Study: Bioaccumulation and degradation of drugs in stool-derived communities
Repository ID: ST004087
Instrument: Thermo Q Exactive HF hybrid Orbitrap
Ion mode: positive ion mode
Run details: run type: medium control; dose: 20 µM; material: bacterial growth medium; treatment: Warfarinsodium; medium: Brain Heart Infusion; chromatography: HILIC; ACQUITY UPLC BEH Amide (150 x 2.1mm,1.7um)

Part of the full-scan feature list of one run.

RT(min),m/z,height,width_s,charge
0.46,336.0846,4.4e5,5,-
0.46,283.0224,3.7e5,4,-
0.46,360.0230,3.6e5,4,-
0.46,100.1124,3.5e5,7,-
0.46,162.0663,4.5e6,6,1
0.46,239.9954,2.6e6,5,1
0.46,128.0708,2.3e6,9,-
0.46,385.9258,1.9e6,4,-
0.46,188.0741,1.7e6,7,-
0.46,201.9911,9.3e5,5,-
0.46,140.1070,7.8e5,4,-
0.46,192.1020,7.7e5,9,-
0.46,198.1240,6.4e5,6,-
0.46,126.0551,5.3e5,8,-
0.46,427.0625,4.8e5,3,-
0.46,147.0918,3.7e5,5,-
0.46,258.0063,3.5e5,4,-
0.46,410.1714,3.2e5,4,-
0.47,255.0766,2.0e6,2,-
0.47,233.1034,1.4e6,6,-
0.48,147.9837,3.6e5,6,-
0.48,276.1233,3.2e5,2,-
0.49,86.0969,3.7e6,10,-
0.49,281.0221,2.8e6,5,1
0.49,354.2388,1.0e6,2,-
0.49,315.1915,9.2e5,2,-
0.49,228.1232,8.1e5,4,-
0.49,230.1751,7.0e5,2,-
0.49,201.1235,5.5e5,6,-
0.49,239.0114,4.9e5,5,-
0.49,93.0372,3.1e6,1,-
0.49,301.1759,1.7e6,2,-
0.49,327.1914,8.8e5,3,-
0.49,442.9834,5.1e5,4,-
0.49,158.1540,4.7e5,6,-
0.49,246.1126,4.1e5,4,-
0.50,197.0009,4.8e6,2,-
0.50,155.9743,1.9e6,3,-
0.50,303.0427,1.1e6,3,-
0.50,216.1594,1.1e6,2,-
0.50,199.0011,9.5e5,3,-
0.50,297.0533,7.0e5,5,-
0.50,407.9463,6.3e5,3,-
0.50,342.9315,5.8e5,2,-
0.50,173.9849,4.9e5,3,-
0.50,301.9047,4.3e5,2,-
0.50,262.1075,4.1e5,4,-
0.50,207.1242,4.0e5,5,-
0.50,458.1373,3.4e5,3,-
0.50,140.0900,2.4e6,5,-
0.50,111.0205,1.8e6,4,-
0.50,110.5221,9.7e5,4,-
0.50,340.2233,8.9e5,3,-
0.50,264.1596,7.7e5,2,-
0.50,156.0656,4.6e5,4,-
0.50,214.1437,4.0e5,4,-
0.50,99.0141,3.7e5,3,-
0.50,64.0163,3.5e5,6,-
0.51,124.0871,3.6e6,13,1
0.51,164.0707,2.7e6,7,-
0.51,86.0603,1.5e6,4,-
0.51,89.5071,1.2e6,4,-
0.51,214.1071,6.7e5,5,-
0.51,384.3473,5.8e5,7,-
0.51,338.3419,4.6e5,6,-
0.51,182.9757,3.9e5,4,-
0.51,537.5356,3.6e5,6,-
0.51,184.1162,3.4e5,6,-
0.52,326.0799,2.0e6,6,1
0.52,215.0850,1.1e6,7,-
0.52,206.1289,7.0e5,6,-
0.52,279.1592,4.1e5,7,-
0.52,156.1384,3.5e5,3,-
0.52,335.1599,3.2e5,2,-
0.52,309.0871,4.8e6,2,-
0.52,356.2546,4.2e6,2,1
0.52,257.1861,4.0e6,3,1
0.52,271.2017,2.3e6,3,1
0.52,144.1020,2.3e6,5,-
0.52,155.0816,2.0e6,4,-
0.52,185.1285,1.9e6,4,1
0.52,121.0762,1.9e6,5,-
0.52,116.0708,1.7e6,9,-
0.52,275.1391,1.4e6,4,1
0.52,166.0975,1.3e6,3,-
0.52,239.1390,1.3e6,3,-
0.52,120.0810,1.2e6,10,-
0.52,158.1177,1.1e6,7,-
0.52,133.1054,8.1e5,10,-
0.52,291.1703,7.2e5,4,-
0.52,287.1601,6.6e5,4,-
0.52,326.2076,6.2e5,3,-
0.52,265.1548,5.7e5,4,-
0.52,313.1760,4.8e5,4,-
0.52,373.9623,4.6e5,2,-
0.52,289.1759,4.6e5,3,-
0.52,182.9948,3.9e5,2,-
0.52,74.0606,3.9e5,7,-
0.52,368.0902,3.9e5,2,-
0.53,188.1282,2.1e6,3,-
0.53,285.1440,2.1e6,3,-
0.53,236.1282,1.9e6,4,1
0.53,172.0969,1.3e6,4,-
0.53,398.2288,1.2e6,2,-
0.53,81.0174,1.1e6,1,-
0.53,312.0641,8.7e5,2,-
0.53,343.2230,8.3e5,2,-
0.53,390.2388,8.1e5,2,-
0.53,299.1603,7.3e5,3,-
0.53,126.0915,6.9e5,9,-
0.53,212.1282,6.6e5,3,-
0.53,226.1075,6.3e5,4,-
0.53,273.1446,6.1e5,3,-
0.53,185.0743,5.9e5,3,-
0.53,324.1919,5.5e5,3,-
0.53,410.2285,5.2e5,2,-
0.53,180.1132,5.1e5,4,-
0.53,303.0098,4.7e5,2,-
0.53,229.1549,4.7e5,3,-
0.53,222.1126,4.2e5,4,-
0.53,70.0656,4.1e5,3,-
0.53,305.1861,3.9e5,4,-
0.53,185.0922,3.7e5,6,-
0.53,335.1966,3.6e5,4,-
0.53,367.1064,3.6e5,5,-
0.53,163.0867,3.3e5,7,-
0.54,169.0972,2.7e6,2,-
0.54,97.0400,2.3e6,5,-
0.54,169.0608,2.0e6,2,-
0.54,227.0113,1.6e6,2,-
0.54,112.0759,1.6e6,5,-
0.54,212.0918,1.6e6,5,-
0.54,230.1389,1.5e6,4,-
0.54,342.2388,1.3e6,3,-
0.54,98.0604,1.3e6,5,-
0.54,452.1828,1.2e6,2,-
0.54,243.1703,1.1e6,3,-
0.54,171.1128,8.7e5,3,-
0.54,300.1344,8.2e5,3,-
0.54,116.0821,6.9e5,3,-
0.54,279.1704,6.5e5,2,-
0.54,223.1077,4.8e5,3,-
0.54,289.1574,4.3e5,3,-
0.54,141.1023,4.1e5,4,-
0.54,277.1548,3.4e5,2,-
0.54,384.2130,4.7e6,2,1
0.54,152.0343,1.9e6,2,-
0.54,301.2124,1.7e6,2,-
0.54,258.1459,1.0e6,5,-
0.54,398.2650,9.1e5,2,-
0.54,225.1234,7.5e5,4,-
0.54,233.9882,6.3e5,2,-
0.54,321.1811,4.6e5,4,-
0.54,401.1917,3.3e5,2,-
0.55,117.0059,4.1e6,1,-
0.55,128.5139,4.1e6,1,-
0.55,196.9567,3.7e6,3,-
0.55,217.9773,2.8e6,5,-
0.55,319.1865,2.6e6,5,-
0.55,175.9827,2.5e6,12,-
0.55,167.0815,2.0e6,2,-
0.55,194.1289,1.5e6,6,-
0.55,241.0271,1.1e6,2,-
0.55,198.1126,9.7e5,3,-
0.55,379.1863,5.9e5,2,-
0.55,406.1949,5.7e5,2,-
0.55,344.2276,4.4e5,2,-
0.55,256.1754,4.3e5,2,-
0.55,280.1269,4.2e5,2,-
0.56,176.9508,1.3e6,3,-
0.56,199.1442,1.2e6,2,-
0.56,152.1070,8.2e5,3,-
0.56,126.4943,4.6e6,2,-
0.56,287.1965,4.4e6,4,-
0.56,147.0074,3.7e6,3,-
0.56,80.0274,3.1e6,1,-
0.56,365.9029,2.5e6,5,-
0.56,195.1229,1.1e6,3,-
0.56,232.0639,8.4e5,4,-
0.56,164.0741,7.4e5,1,-
0.57,252.1231,4.3e6,3,-
0.57,157.0261,3.1e6,5,-
0.57,221.9732,2.8e6,5,-
0.57,324.8764,1.8e6,6,-
0.57,111.0556,1.4e6,3,-
0.58,402.8903,4.7e6,4,-
0.58,145.9857,3.6e6,3,-
0.58,453.3071,1.9e6,8,-
0.58,161.0269,1.7e6,5,-
0.58,105.9815,1.2e6,3,-
0.59,81.0041,2.3e6,7,-
0.59,373.0072,3.2e6,2,-
0.59,165.5012,3.2e6,4,-
0.59,153.9932,2.1e6,4,-
0.60,62.0190,3.9e6,7,-
0.60,143.9902,2.4e6,4,-
0.60,158.0634,2.2e6,6,-
0.60,294.9933,1.5e6,2,-
0.61,62.9905,3.8e6,6,-
0.61,65.9941,2.1e6,8,-
